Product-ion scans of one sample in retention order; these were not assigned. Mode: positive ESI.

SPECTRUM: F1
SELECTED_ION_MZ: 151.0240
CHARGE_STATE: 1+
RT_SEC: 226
|ProductMz|rel_int %|
|---:|---:|
|98.9850|27|
|103.0239|36|
|133.0343|100|
|151.0238|99|

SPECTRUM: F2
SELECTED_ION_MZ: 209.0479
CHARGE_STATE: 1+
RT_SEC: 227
|ProductMz|rel_int %|
|---:|---:|
|117.0780|13|
|123.0230|42|
|135.0230|100|
|142.0253|14|
|153.0338|22|
|173.0381|20|
|185.9280|27|
|201.8771|14|
|203.9390|86|

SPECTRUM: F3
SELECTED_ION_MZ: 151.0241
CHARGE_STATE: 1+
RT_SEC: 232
|ProductMz|rel_int %|
|---:|---:|
|89.9619|24|
|109.0647|35|
|109.9040|27|
|113.9636|25|
|133.0343|100|
|151.0237|86|

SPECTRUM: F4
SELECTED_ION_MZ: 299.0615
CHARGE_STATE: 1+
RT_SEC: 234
|ProductMz|rel_int %|
|---:|---:|
|73.0470|9|
|224.2365|8|
|283.0295|20|
|299.0611|100|

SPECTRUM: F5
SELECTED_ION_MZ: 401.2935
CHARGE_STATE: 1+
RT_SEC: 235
|ProductMz|rel_int %|
|---:|---:|
|74.0970|100|
|118.1215|3|
|183.1625|12|
|218.0232|5|
|218.0486|11|
|303.3325|5|

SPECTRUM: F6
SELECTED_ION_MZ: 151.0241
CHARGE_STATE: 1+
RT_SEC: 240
|ProductMz|rel_int %|
|---:|---:|
|95.0858|42|
|103.0242|42|
|133.0345|89|
|151.0239|100|

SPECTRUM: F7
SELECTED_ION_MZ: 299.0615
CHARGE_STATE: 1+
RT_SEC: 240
|ProductMz|rel_int %|
|---:|---:|
|63.0449|5|
|65.9481|6|
|215.2617|5|
|224.2327|9|
|227.8241|6|
|283.0308|24|
|285.0288|9|
|299.0620|100|

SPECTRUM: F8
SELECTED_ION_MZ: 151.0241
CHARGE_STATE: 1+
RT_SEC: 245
|ProductMz|rel_int %|
|---:|---:|
|79.9329|28|
|80.0296|25|
|95.9815|28|
|133.0343|100|
|151.0239|92|

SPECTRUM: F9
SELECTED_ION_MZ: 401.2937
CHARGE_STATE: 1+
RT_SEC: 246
|ProductMz|rel_int %|
|---:|---:|
|74.0970|100|
|112.9334|4|
|183.1614|10|
|218.0315|23|
|261.1895|4|

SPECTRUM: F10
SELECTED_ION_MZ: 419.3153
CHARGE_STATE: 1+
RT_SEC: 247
|ProductMz|rel_int %|
|---:|---:|
|57.0705|44|
|59.9650|6|
|71.0861|100|
|85.1016|47|
|149.0234|75|
|411.4247|7|

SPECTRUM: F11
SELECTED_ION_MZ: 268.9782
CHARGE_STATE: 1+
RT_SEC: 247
|ProductMz|rel_int %|
|---:|---:|
|73.0472|5|
|91.0571|4|
|108.8660|3|
|142.9819|5|
|154.9817|9|
|172.9931|4|
|268.9771|100|

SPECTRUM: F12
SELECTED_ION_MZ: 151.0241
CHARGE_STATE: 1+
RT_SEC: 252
|ProductMz|rel_int %|
|---:|---:|
|61.0099|39|
|95.0858|47|
|108.8577|35|
|109.0656|38|
|133.0343|100|
|133.8755|37|
|151.0239|100|

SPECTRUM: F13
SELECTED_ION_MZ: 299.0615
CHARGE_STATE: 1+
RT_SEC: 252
|ProductMz|rel_int %|
|---:|---:|
|56.0348|5|
|147.8898|6|
|176.9268|6|
|195.9720|6|
|208.0148|5|
|218.2189|29|
|281.0484|6|
|283.0293|16|
|285.0287|7|
|299.0617|100|

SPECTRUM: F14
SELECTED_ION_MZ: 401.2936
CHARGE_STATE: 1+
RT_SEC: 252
|ProductMz|rel_int %|
|---:|---:|
|74.0970|100|
|88.9933|4|
|132.1149|3|
|147.1860|4|
|183.1627|11|
|218.0240|16|
|270.0443|4|
|303.3122|5|
|351.2166|4|

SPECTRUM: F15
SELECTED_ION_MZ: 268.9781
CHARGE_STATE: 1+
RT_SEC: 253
|ProductMz|rel_int %|
|---:|---:|
|86.2639|3|
|112.4210|4|
|146.2569|3|
|149.0132|4|
|220.1371|3|
|224.2976|7|
|268.9770|100|

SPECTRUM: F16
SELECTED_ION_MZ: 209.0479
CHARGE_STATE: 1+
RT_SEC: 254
|ProductMz|rel_int %|
|---:|---:|
|123.0239|50|
|135.0232|63|
|147.0231|15|
|173.0381|16|
|185.9274|30|
|203.9380|100|

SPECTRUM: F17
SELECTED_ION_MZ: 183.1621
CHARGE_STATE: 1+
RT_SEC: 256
|ProductMz|rel_int %|
|---:|---:|
|57.0705|10|
|74.0969|100|
|116.9661|3|

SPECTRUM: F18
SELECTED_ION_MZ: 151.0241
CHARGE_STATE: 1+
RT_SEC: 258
|ProductMz|rel_int %|
|---:|---:|
|67.0548|31|
|95.0857|30|
|109.9041|29|
|133.0346|100|
|151.0242|86|

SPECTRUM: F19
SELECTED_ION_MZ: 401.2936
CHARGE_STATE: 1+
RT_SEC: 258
|ProductMz|rel_int %|
|---:|---:|
|74.0969|100|
|129.9880|3|
|183.1618|14|
|218.0402|15|
|303.3134|4|

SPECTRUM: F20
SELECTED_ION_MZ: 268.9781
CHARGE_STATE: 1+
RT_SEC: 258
|ProductMz|rel_int %|
|---:|---:|
|89.0807|4|
|139.0880|4|
|177.0068|5|
|180.8911|4|
|220.2685|12|
|268.9773|100|

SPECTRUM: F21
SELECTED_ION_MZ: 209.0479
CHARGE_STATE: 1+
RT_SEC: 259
|ProductMz|rel_int %|
|---:|---:|
|123.0230|37|
|135.0228|65|
|153.0335|23|
|173.0391|22|
|185.9280|34|
|196.9757|16|
|203.9379|100|

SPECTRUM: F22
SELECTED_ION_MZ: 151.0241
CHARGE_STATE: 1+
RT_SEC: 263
|ProductMz|rel_int %|
|---:|---:|
|64.9090|35|
|89.1132|30|
|103.0239|45|
|133.0344|100|
|151.0237|85|

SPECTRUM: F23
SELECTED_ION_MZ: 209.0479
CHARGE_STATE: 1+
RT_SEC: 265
|ProductMz|rel_int %|
|---:|---:|
|50.8984|15|
|112.8886|14|
|123.0230|40|
|135.0235|72|
|143.0246|16|
|161.0390|28|
|173.0385|24|
|185.9283|42|
|193.8077|16|
|203.9383|100|

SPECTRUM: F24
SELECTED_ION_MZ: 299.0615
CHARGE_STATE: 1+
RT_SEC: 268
|ProductMz|rel_int %|
|---:|---:|
|73.0470|5|
|212.8785|4|
|283.0300|19|
|285.0285|6|
|299.0612|100|

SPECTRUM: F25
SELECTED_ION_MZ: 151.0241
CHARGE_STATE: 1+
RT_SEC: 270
|ProductMz|rel_int %|
|---:|---:|
|103.0240|37|
|109.0649|33|
|123.0812|30|
|133.0345|81|
|151.0239|100|

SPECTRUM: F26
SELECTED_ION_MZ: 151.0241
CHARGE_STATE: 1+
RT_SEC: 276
|ProductMz|rel_int %|
|---:|---:|
|73.9299|28|
|95.0335|29|
|107.0867|31|
|133.0348|97|
|151.0239|100|

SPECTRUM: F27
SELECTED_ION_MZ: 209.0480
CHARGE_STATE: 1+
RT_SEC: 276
|ProductMz|rel_int %|
|---:|---:|
|73.0474|14|
|123.0233|29|
|135.0236|71|
|153.0336|32|
|173.0399|21|
|185.9272|33|
|203.9385|100|

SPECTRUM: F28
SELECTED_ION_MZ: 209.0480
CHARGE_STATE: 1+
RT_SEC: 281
|ProductMz|rel_int %|
|---:|---:|
|66.0478|12|
|123.0234|45|
|135.0231|61|
|153.0341|21|
|173.0392|16|
|185.9278|42|
|203.9386|100|
|207.0332|15|

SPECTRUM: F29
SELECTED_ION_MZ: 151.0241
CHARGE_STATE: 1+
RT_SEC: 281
|ProductMz|rel_int %|
|---:|---:|
|128.0201|41|
|133.0346|79|
|151.0240|100|

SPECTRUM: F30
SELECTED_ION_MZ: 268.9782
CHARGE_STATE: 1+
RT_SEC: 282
|ProductMz|rel_int %|
|---:|---:|
|55.2864|5|
|57.7021|4|
|64.2494|4|
|65.3018|5|
|93.7451|5|
|224.3078|7|
|268.9773|100|

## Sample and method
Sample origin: Escherichia coli
MS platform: Q Exactive HF
Preparation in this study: Cells extracted with 20% or 80% methanol; analysed by LC-MS/MS on a Q Exactive HF.
Run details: extract: 20% methanol; strain: BW25113; genotype: cutA knockout
Project: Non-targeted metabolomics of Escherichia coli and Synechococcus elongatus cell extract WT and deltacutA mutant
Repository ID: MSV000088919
